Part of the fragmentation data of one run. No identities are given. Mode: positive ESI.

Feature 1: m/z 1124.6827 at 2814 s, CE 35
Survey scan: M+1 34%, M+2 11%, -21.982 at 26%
{1066.6035, 100} {1065.6403, 72} {1106.5955, 26} {1105.6606, 16} {995.6211, 8} {994.6001, 5} {1038.6056, 4} {1096.6493, 4} {1095.5768, 3} {863.4425, 2} {1037.6576, 2}

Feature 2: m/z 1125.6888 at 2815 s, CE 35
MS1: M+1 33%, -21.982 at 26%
{1067.6251, 100} {1066.5481, 61} {1107.6614, 23} {1106.7045, 13} {996.7295, 7} {995.5516, 5} {1039.6001, 4} {1097.6650, 4} {864.4600, 2}

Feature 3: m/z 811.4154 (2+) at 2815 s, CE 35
{736.6540, 100} {680.1360, 46} {737.4628, 23} {788.5491, 15} {1164.4996, 14} {1165.5775, 13} {723.0932, 11} {666.1142, 11} {680.9104, 9} {787.7811, 8} {794.0672, 6} {1066.4888, 6} {1222.6541, 6} {1221.5757, 6} {793.0831, 6} {722.4930, 5} {801.7265, 5} {1065.5095, 4} {1166.5989, 4} {995.5593, 4} {727.7787, 4} {994.4299, 3} {681.6529, 3} {1223.6208, 3} {666.8882, 2} {439.1332, 2} {728.5670, 2} {1067.5295, 2} {456.2568, 2}

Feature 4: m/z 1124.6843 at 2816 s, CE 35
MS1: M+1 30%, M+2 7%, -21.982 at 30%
{1066.6527, 100} {1065.6812, 81} {1106.6769, 25} {1105.6693, 18} {995.5920, 7} {994.5369, 6} {1096.7382, 4} {1038.6293, 4} {1037.7205, 3} {1095.6674, 3} {864.5895, 2}

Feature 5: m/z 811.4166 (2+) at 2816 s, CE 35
{737.0078, 100} {680.1069, 64} {736.3323, 62} {1164.4976, 21} {722.6816, 19} {666.1338, 18} {788.6014, 15} {1165.5806, 14} {680.9678, 12} {787.9144, 11} {793.6645, 10} {1221.5828, 9} {1065.4529, 8} {1066.5339, 7} {727.9815, 7} {801.6869, 7} {994.4653, 6} {1222.5732, 6} {723.4787, 4} {308.2654, 4} {737.9583, 4} {995.5693, 4} {1166.6273, 4} {666.9998, 4} {456.2773, 3} {794.4824, 3} {538.3355, 3} {792.7844, 3} {1223.6614, 2} {439.1440, 2} {626.3240, 2}

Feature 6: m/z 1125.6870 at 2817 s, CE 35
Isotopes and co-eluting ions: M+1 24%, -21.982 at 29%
{1066.7078, 100} {1067.6410, 94} {1107.6245, 25} {1106.6262, 22} {1066.0197, 22} {995.6516, 8} {996.6333, 6} {1096.6151, 5} {1039.6461, 4} {1038.6611, 4} {1097.6504, 4} {864.4458, 3} {865.5532, 2}

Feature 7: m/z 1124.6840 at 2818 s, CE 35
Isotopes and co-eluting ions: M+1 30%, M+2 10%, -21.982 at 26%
{1066.6523, 100} {1065.7235, 58} {1106.6892, 23} {1105.8113, 15} {995.5662, 7} {1096.6803, 4} {994.5701, 3} {1038.6759, 3} {1037.7228, 3} {1095.7173, 2}

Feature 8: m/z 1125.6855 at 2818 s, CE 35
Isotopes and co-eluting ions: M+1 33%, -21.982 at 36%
{1067.6764, 100} {1066.7778, 98} {1107.6470, 31} {1106.6079, 23} {1066.0593, 18} {996.6880, 8} {995.6877, 6} {1097.6045, 5} {1039.6345, 5} {1096.7290, 3} {1038.6479, 3} {864.5676, 2} {865.6599, 2}

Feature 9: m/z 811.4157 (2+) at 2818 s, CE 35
{736.6181, 100} {680.5048, 39} {679.7990, 26} {737.4195, 22} {788.1828, 18} {722.7582, 15} {1164.4949, 14} {666.0562, 14} {1165.5432, 13} {1065.4961, 8} {793.2753, 7} {801.7289, 7} {1222.5566, 7} {789.0301, 6} {1221.6039, 6} {794.0462, 5} {1066.5082, 5} {738.0349, 5} {1166.5764, 4} {728.6503, 4} {994.3989, 4} {995.4558, 4} {308.2638, 3} {727.7343, 3} {681.3780, 3} {667.0153, 3} {723.4958, 3} {1223.6172, 2} {802.4852, 2}

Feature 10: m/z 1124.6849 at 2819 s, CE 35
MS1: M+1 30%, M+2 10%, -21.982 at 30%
{1066.6678, 100} {1065.6719, 30} {1106.6620, 25} {1105.8174, 7} {995.7601, 6} {1096.6365, 4} {1038.6411, 4} {994.4885, 3} {1067.5709, 2}

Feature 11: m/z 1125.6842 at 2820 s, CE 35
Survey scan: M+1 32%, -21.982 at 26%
{1067.6166, 100} {1066.6466, 97} {1107.6686, 25} {1106.6700, 25} {1065.9434, 17} {995.6697, 9} {996.6292, 5} {1097.7297, 4} {1096.6598, 3} {1038.6588, 3} {864.5677, 3} {1039.6067, 3}

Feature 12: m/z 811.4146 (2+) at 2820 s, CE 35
{736.6813, 100} {680.0966, 48} {737.5832, 20} {788.1365, 18} {1164.5188, 12} {681.0093, 12} {722.7946, 12} {666.5958, 11} {1165.6279, 11} {793.2870, 8} {665.8777, 7} {1222.5536, 7} {788.8376, 7} {1065.4795, 6} {801.6880, 6} {1221.5681, 6} {1066.5115, 4} {1166.6296, 3} {994.4156, 3} {995.4717, 3} {723.5560, 3} {794.0735, 2} {308.0931, 2} {1223.6062, 2} {538.2856, 2} {727.6551, 2}

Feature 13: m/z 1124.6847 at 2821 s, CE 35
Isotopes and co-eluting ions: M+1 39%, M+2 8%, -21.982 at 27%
{1066.6235, 100} {1065.6222, 74} {1106.6487, 25} {1105.7118, 20} {995.6294, 7} {994.5012, 6} {1096.7301, 4} {1038.7292, 3} {863.4907, 3} {1037.6599, 3} {1095.6246, 2} {864.6205, 2}

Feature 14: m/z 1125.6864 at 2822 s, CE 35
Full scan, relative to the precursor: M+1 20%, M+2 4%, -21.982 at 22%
{1067.6255, 100} {1066.6155, 55} {1107.7008, 26} {1106.6702, 13} {996.6702, 6} {995.6328, 5} {1039.7017, 4} {1097.7705, 4} {1096.7919, 2} {1038.5559, 2}

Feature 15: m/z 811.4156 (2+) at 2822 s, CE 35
{736.6585, 100} {680.1575, 54} {737.3892, 22} {788.3008, 18} {722.6778, 14} {666.5663, 14} {1165.5269, 13} {681.0213, 12} {1164.5742, 12} {794.0505, 8} {1066.5007, 6} {1222.5579, 6} {728.0124, 6} {1065.5854, 6} {793.1542, 5} {1221.5824, 5} {789.0673, 5} {995.5288, 5} {1166.4814, 5} {737.9905, 4} {994.3663, 4} {723.6198, 4} {665.8076, 3} {801.6611, 3} {538.4341, 2} {780.4037, 2} {1067.4440, 2}

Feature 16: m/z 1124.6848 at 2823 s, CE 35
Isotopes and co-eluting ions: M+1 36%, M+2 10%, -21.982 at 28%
{1066.6030, 100} {1065.6328, 83} {1106.6244, 23} {1105.6531, 19} {995.6191, 7} {994.5745, 7} {1096.6523, 4} {1038.6082, 4} {1095.5889, 3} {863.5629, 3} {1037.5540, 2} {1062.6759, 2} {864.4996, 2}

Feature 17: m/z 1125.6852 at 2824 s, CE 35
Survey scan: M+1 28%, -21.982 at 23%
{1067.6196, 100} {1066.5996, 47} {1107.6735, 23} {1106.7831, 10} {996.6721, 7} {1097.6360, 4} {995.6371, 4} {1039.6677, 3} {1038.8196, 2}

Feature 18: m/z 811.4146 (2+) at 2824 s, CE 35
{736.5833, 100} {680.5362, 34} {679.8138, 30} {788.1018, 21} {737.4782, 21} {666.1143, 16} {1164.5654, 15} {1165.5955, 12} {723.1839, 9} {793.6161, 8} {1065.4492, 6} {722.3754, 6} {1222.5850, 5} {1066.5222, 5} {1221.5627, 5} {788.8934, 5} {801.8067, 5} {727.7010, 5} {792.8192, 4} {1166.6417, 3} {994.4672, 3} {728.4256, 3} {1223.6064, 3} {681.4750, 2} {666.8593, 2} {308.2501, 2} {456.2071, 2} {995.4173, 2} {555.3139, 2} {538.2846, 2}

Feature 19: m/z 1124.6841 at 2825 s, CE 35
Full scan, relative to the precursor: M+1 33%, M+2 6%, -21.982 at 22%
{1066.6082, 100} {1065.5979, 67} {1106.6809, 26} {1105.6499, 15} {995.5359, 6} {994.5948, 5} {1096.7595, 4} {1038.6532, 4} {1095.5518, 2}

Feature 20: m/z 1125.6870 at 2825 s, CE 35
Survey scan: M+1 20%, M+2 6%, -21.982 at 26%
{1067.6675, 100} {1066.8143, 70} {1107.6611, 33} {1106.6442, 12} {996.7102, 8} {1065.9316, 6} {1097.6793, 5} {995.6211, 5} {1039.6337, 4} {1096.6636, 2}

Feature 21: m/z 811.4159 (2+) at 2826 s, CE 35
{736.6555, 100} {680.1445, 52} {737.4974, 23} {788.2111, 15} {1165.5532, 14} {722.6769, 13} {680.9646, 11} {1164.5588, 11} {666.6600, 11} {665.8470, 8} {727.7151, 5} {1221.6519, 5} {1065.5419, 5} {793.7492, 5} {1222.5798, 5} {801.9424, 5} {1066.5452, 4} {793.0960, 4} {736.0018, 4} {995.4891, 3} {1166.4600, 3} {789.1908, 3} {728.3638, 3} {723.5446, 3} {308.2117, 3} {994.4209, 3} {794.4126, 2}

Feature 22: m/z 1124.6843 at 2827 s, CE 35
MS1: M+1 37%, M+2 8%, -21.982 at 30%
{1066.6229, 100} {1065.6165, 68} {1106.6295, 25} {1105.6465, 17} {995.5859, 7} {994.6410, 5} {1038.6086, 4} {1096.7314, 4} {1095.6440, 3} {1037.6288, 3} {863.5160, 2} {1062.7434, 2}

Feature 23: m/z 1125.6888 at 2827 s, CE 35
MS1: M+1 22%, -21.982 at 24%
{1067.6353, 100} {1066.5573, 56} {1107.7688, 30} {1106.6200, 10} {996.6765, 7} {995.6025, 5} {1039.7441, 4} {1097.7998, 4} {1038.5397, 3}

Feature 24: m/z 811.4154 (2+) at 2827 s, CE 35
{736.5831, 100} {680.1134, 51} {788.0950, 20} {737.3869, 17} {1164.5024, 15} {666.0588, 13} {722.6119, 13} {1165.5083, 11} {680.9595, 10} {801.7755, 6} {727.9241, 6} {1065.5007, 6} {1221.5713, 6} {788.9597, 5} {793.3590, 5} {1222.5233, 5} {794.0701, 5} {1066.4565, 4} {723.4741, 4} {1166.6080, 4} {994.5039, 3} {738.0279, 3} {439.1097, 2} {308.2432, 2}

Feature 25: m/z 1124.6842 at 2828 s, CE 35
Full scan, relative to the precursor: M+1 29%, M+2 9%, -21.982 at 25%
{1066.6460, 100} {1065.6508, 54} {1106.6406, 27} {1105.6718, 10} {995.5629, 6} {994.6482, 4} {1096.6190, 3} {1038.7257, 3} {864.5359, 2} {1095.5847, 2} {1067.7437, 2} {1062.7405, 2}

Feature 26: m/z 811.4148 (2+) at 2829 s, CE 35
{737.0170, 100} {680.1260, 55} {736.3289, 52} {1164.5253, 17} {788.6572, 16} {722.7588, 15} {666.1490, 15} {681.0016, 14} {1165.5865, 13} {788.0339, 11} {793.4172, 11} {1222.5381, 8} {1065.4337, 7} {1066.4666, 7} {1221.5730, 6} {728.0927, 6} {1166.5651, 5} {801.7548, 5} {723.4748, 5} {737.9689, 5} {794.2228, 5} {994.4744, 4} {666.9965, 4} {995.4814, 3} {1223.5420, 3} {308.2568, 2} {439.1740, 2}

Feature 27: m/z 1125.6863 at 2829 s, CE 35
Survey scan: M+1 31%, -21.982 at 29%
{1067.6830, 100} {1066.8682, 66} {1107.7031, 28} {1106.7441, 14} {1066.0256, 10} {996.6982, 8} {1097.6416, 6} {1039.6040, 5} {995.6689, 4} {1038.5619, 3}

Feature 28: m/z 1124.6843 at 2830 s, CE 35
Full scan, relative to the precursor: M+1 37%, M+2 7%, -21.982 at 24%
{1066.5978, 100} {1065.6240, 81} {1106.6753, 24} {1105.7021, 20} {995.5549, 7} {994.5999, 7} {1038.6288, 4} {1096.6561, 3} {1095.6696, 2} {1037.5975, 2} {864.5398, 2} {1067.7573, 2} {863.5043, 2}

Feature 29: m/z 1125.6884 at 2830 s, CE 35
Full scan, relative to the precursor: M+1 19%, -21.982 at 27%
{1066.6986, 100} {1067.6387, 90} {1106.6616, 28} {1107.6848, 25} {1065.9574, 15} {995.6394, 7} {996.6279, 6} {1038.6746, 4} {1096.6697, 4} {1039.6202, 4} {1097.7793, 3} {864.5714, 2}

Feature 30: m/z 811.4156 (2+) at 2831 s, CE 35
{736.6489, 100} {680.4699, 35} {737.4459, 22} {679.7925, 19} {788.5699, 18} {1165.5500, 14} {722.7428, 14} {1164.5365, 13} {666.1107, 12} {793.6266, 7} {787.8557, 7} {1221.5642, 6} {1066.4557, 6} {1065.4503, 6} {1222.5544, 6} {801.7943, 4} {723.5579, 4} {728.4604, 3} {995.4073, 3} {727.7255, 3} {1166.5054, 3} {667.0071, 3} {456.2538, 3} {538.3740, 3} {994.3872, 3} {308.1854, 3} {792.7643, 2} {794.5175, 2}

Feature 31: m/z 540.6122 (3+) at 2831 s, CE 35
{522.4862, 100} {512.2119, 93} {523.3015, 90} {414.3536, 53} {670.5955, 53} {352.3110, 50} {450.4160, 43} {404.6309, 33} {181.7244, 31} {428.3370, 27} {270.4162, 26} {472.0784, 25} {480.4524, 24} {481.2789, 20} {242.4678, 19} {408.3394, 18} {469.2105, 17} {340.6075, 16} {382.1127, 15} {514.2171, 15} {422.6456, 13} {391.3798, 12} {567.5488, 11} {390.2091, 10} {509.2700, 10} {210.1237, 10} {295.4521, 9} {442.0451, 7} {477.3765, 7} {300.3541, 5} {322.4487, 5} {494.3799, 5}

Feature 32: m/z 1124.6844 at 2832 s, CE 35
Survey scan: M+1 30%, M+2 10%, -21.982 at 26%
{1066.6248, 100} {1065.6423, 70} {1106.6328, 25} {1105.6541, 17} {995.6722, 7} {994.5452, 4} {1038.6196, 4} {1095.7167, 3} {1096.7567, 3} {1037.6711, 3} {864.4637, 2} {863.4729, 2}

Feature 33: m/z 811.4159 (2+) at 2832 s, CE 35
{736.7133, 100} {680.4782, 35} {737.4416, 28} {679.8394, 19} {788.1978, 15} {666.1131, 14} {1165.5657, 14} {722.8065, 12} {1164.5432, 11} {1222.5425, 7} {1065.4829, 7} {1066.5254, 6} {793.2025, 6} {793.9666, 6} {789.0130, 5} {1221.5205, 4} {727.9720, 4} {1166.5789, 4} {801.7700, 3} {723.4929, 3} {995.5018, 3} {681.4470, 3} {666.9492, 3} {738.0823, 2} {456.1844, 2} {994.4378, 2}

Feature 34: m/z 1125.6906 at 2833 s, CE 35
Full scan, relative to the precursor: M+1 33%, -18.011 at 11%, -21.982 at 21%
{1066.6218, 100} {1067.6333, 73} {1106.6503, 20} {1107.6782, 20} {995.6382, 7} {996.6469, 5} {1096.6388, 4} {1038.7305, 4} {1097.7385, 3} {1039.6174, 3} {864.4995, 2}

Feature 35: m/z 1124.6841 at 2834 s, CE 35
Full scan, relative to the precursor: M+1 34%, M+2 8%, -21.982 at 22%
{1065.7108, 100} {1066.6287, 87} {1106.6594, 23} {1105.6974, 21} {994.6353, 8} {995.6428, 6} {1096.7395, 4} {1038.6870, 4} {1095.6416, 4} {1037.6860, 3} {863.5787, 2}

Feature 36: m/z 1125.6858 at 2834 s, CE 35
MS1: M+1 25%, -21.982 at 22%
{1066.6356, 100} {1067.6353, 68} {1106.6733, 21} {1107.6533, 18} {995.6244, 7} {996.6090, 4} {1096.7078, 3} {1038.6914, 3} {1039.6284, 3} {1097.6183, 2} {864.5051, 2}

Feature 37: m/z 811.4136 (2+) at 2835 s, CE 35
{736.6763, 100} {680.4692, 42} {788.2535, 18} {737.5489, 16} {679.8520, 16} {1164.5132, 15} {1165.5483, 14} {722.7726, 12} {666.4600, 9} {793.7211, 9} {1222.5515, 9} {1065.4802, 7} {1066.5488, 6} {665.8106, 5} {1221.5649, 5} {1166.5887, 4} {727.7868, 4} {801.6069, 3} {789.0004, 3} {780.2261, 3} {723.4872, 3} {995.4717, 3} {308.2528, 3} {792.9219, 3} {794.5062, 3} {728.4107, 2} {994.4280, 2}

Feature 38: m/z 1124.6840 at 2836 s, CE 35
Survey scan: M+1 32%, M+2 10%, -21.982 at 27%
{1066.6202, 100} {1065.6389, 66} {1106.6183, 25} {1105.6383, 16} {995.6190, 7} {994.6028, 5} {1038.6438, 4} {1096.6278, 4} {1037.7592, 2} {863.5002, 2} {1095.6027, 2} {898.5814, 2}

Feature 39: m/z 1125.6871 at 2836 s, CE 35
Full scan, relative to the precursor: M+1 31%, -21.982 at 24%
{1066.5671, 100} {1067.5933, 83} {1107.6205, 22} {1106.6200, 21} {995.6428, 7} {996.6169, 6} {1039.5840, 4} {1097.5925, 4} {1096.6411, 3} {1038.6364, 3} {864.5081, 3} {899.3840, 2}

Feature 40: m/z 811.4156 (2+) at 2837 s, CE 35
{736.9594, 100} {680.4865, 44} {736.2676, 42} {679.8156, 30} {788.2426, 23} {722.6995, 18} {1165.6068, 16} {1164.5642, 15} {666.0363, 14} {789.0066, 10} {1065.5227, 8} {727.8348, 8} {793.5528, 7} {1222.5322, 7} {1066.4460, 6} {1221.5848, 6} {801.7944, 5} {737.9500, 5} {667.1078, 4} {728.6365, 4} {994.4770, 4} {308.2506, 4} {995.3786, 3} {1166.6873, 3} {456.1835, 3} {794.1807, 3} {780.5304, 3} {681.5373, 3} {792.8853, 3} {723.6414, 2} {1067.4377, 2} {671.2544, 2} {1223.5249, 2} {407.3687, 2}

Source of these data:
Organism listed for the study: Brassica oleracea var. capitata
Instrument: LTQ-FT (Thermo Fisher Scientific)
Sample: cultivar: YR Tenkuu; organism: Brassica oleracea var. capitata; tissue: leaf
Study: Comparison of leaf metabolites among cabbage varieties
